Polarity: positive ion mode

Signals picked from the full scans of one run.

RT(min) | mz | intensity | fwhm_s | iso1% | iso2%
14.89 | 141.984 | 4.9e1 | 4 | - | -
14.89 | 102.131 | 1.3e1 | 6 | - | -
14.90 | 452.410 | 1.3e1 | 7 | - | -
14.90 | 579.566 | 8.1e0 | 6 | - | -
14.90 | 161.975 | 7.1e0 | 3 | - | -
14.90 | 660.624 | 7.1e0 | 3 | - | -
14.91 | 284.912 | 5.1e1 | 7 | - | -
14.91 | 115.969 | 3.3e1 | 4 | - | -
14.91 | 484.494 | 1.4e1 | 5 | - | -
14.91 | 154.962 | 7.1e0 | 9 | - | -
14.92 | 338.338 | 1.4e1 | 3 | - | -
14.92 | 540.552 | 1.0e1 | 4 | - | -
14.92 | 563.515 | 7.1e0 | 4 | - | -
14.93 | 241.886 | 3.7e1 | 5 | - | -
14.93 | 381.197 | 1.1e1 | 6 | - | -
14.93 | 271.086 | 1.6e1 | 4 | - | -
14.93 | 656.617 | 7.1e0 | 5 | - | -
14.94 | 564.564 | 2.1e1 | 5 | - | -
14.94 | 100.956 | 1.4e1 | 5 | - | -
14.94 | 137.971 | 1.3e1 | 5 | - | -
14.94 | 443.333 | 8.8e0 | 5 | - | -
14.94 | 628.608 | 8.1e0 | 3 | - | -
14.94 | 678.687 | 8.1e0 | 4 | - | -
14.95 | 245.883 | 5.1e1 | 13 | - | -
14.95 | 636.648 | 1.8e1 | 3 | - | -
14.95 | 664.669 | 1.2e1 | 4 | - | -
14.95 | 611.633 | 1.1e1 | 6 | - | -
14.95 | 269.079 | 8.3e0 | 3 | - | -
14.96 | 138.979 | 1.9e1 | 5 | - | -
14.96 | 532.479 | 1.9e1 | 3 | - | -
14.96 | 562.549 | 1.5e1 | 4 | - | -
14.96 | 101.962 | 9.8e0 | 8 | - | -
14.98 | 354.339 | 4.2e1 | 5 | - | -
14.98 | 485.289 | 2.5e1 | 8 | - | -
14.98 | 114.016 | 2.4e1 | 7 | - | -
14.98 | 494.808 | 2.1e1 | 5 | - | -
14.98 | 616.583 | 1.4e1 | 4 | - | -
14.98 | 281.249 | 1.3e1 | 4 | - | -
14.98 | 623.618 | 1.1e1 | 4 | - | -
14.98 | 111.468 | 1.1e1 | 5 | - | -
14.98 | 566.565 | 1.9e1 | 4 | - | -
14.98 | 335.170 | 1.9e1 | 5 | - | -
14.98 | 111.956 | 1.3e1 | 3 | - | -
14.98 | 160.983 | 1.0e1 | 4 | - | -
14.99 | 507.271 | 5.3e1 | 7 | - | -
14.99 | 467.270 | 2.8e1 | 6 | - | -
14.99 | 286.908 | 2.6e1 | 10 | - | -
14.99 | 526.520 | 1.5e1 | 3 | - | -
14.99 | 632.599 | 1.4e1 | 4 | - | -
14.99 | 102.085 | 9.1e0 | 5 | - | -
14.99 | 530.463 | 9.1e0 | 5 | - | -
14.99 | 640.125 | 6.8e0 | 7 | - | -
15.00 | 115.965 | 3.8e1 | 8 | - | -
15.00 | 568.565 | 2.2e1 | 5 | - | -
15.00 | 600.547 | 1.6e1 | 4 | - | -
15.00 | 618.602 | 1.3e1 | 5 | - | -
15.01 | 186.980 | 5.9e1 | 36 | - | -
15.01 | 101.009 | 2.4e1 | 7 | - | -
15.01 | 620.611 | 2.1e1 | 8 | - | -
15.01 | 543.182 | 1.7e1 | 6 | - | -
15.02 | 158.962 | 1.5e1 | 10 | - | -
15.02 | 650.669 | 1.4e1 | 3 | - | -
15.02 | 540.554 | 1.3e1 | 2 | - | -
15.03 | 636.638 | 1.8e1 | 6 | - | -
15.03 | 112.971 | 8.7e0 | 3 | - | -
15.03 | 109.522 | 7.1e0 | 3 | - | -
15.03 | 111.691 | 6.7e0 | 4 | - | -
15.04 | 282.279 | 6.0e1 | 6 | - | -
15.04 | 144.985 | 4.8e1 | 8 | - | -
15.04 | 138.975 | 2.8e1 | 7 | - | -
15.04 | 110.019 | 2.5e1 | 11 | - | -
15.04 | 715.195 | 1.8e1 | 4 | - | -
15.04 | 340.168 | 1.3e1 | 3 | - | -
15.04 | 564.560 | 1.9e1 | 5 | - | -
15.04 | 637.306 | 1.4e1 | 3 | - | -
15.04 | 448.240 | 1.2e1 | 4 | - | -
15.04 | 112.348 | 9.1e0 | 4 | - | -
15.05 | 100.958 | 1.9e1 | 7 | - | -
15.06 | 102.089 | 9.3e0 | 5 | - | -
15.06 | 519.455 | 7.1e0 | 5 | - | -
15.07 | 110.019 | 2.9e1 | 4 | - | -
15.07 | 113.516 | 1.8e1 | 9 | - | -
15.08 | 508.484 | 2.3e1 | 4 | - | -
15.08 | 543.198 | 1.9e1 | 4 | - | -
15.09 | 453.794 | 2.6e1 | 8 | - | -
15.09 | 146.982 | 2.4e1 | 8 | - | -
15.09 | 609.608 | 8.1e0 | 4 | - | -
15.09 | 114.015 | 2.7e1 | 15 | - | -
15.09 | 580.576 | 2.4e1 | 4 | - | -
15.09 | 447.246 | 2.2e1 | 4 | - | -
15.09 | 101.961 | 1.1e1 | 8 | - | -
15.10 | 284.910 | 5.3e1 | 5 | - | -
15.10 | 101.508 | 4.1e1 | 26 | - | -
15.10 | 165.991 | 4.1e1 | 11 | - | -
15.10 | 465.263 | 2.5e1 | 5 | - | -
15.10 | 538.524 | 2.4e1 | 6 | - | -
15.10 | 524.520 | 2.3e1 | 7 | - | -
15.10 | 540.547 | 1.7e1 | 4 | - | -
15.10 | 137.971 | 1.2e1 | 4 | - | -
15.10 | 112.966 | 1.0e1 | 4 | - | -
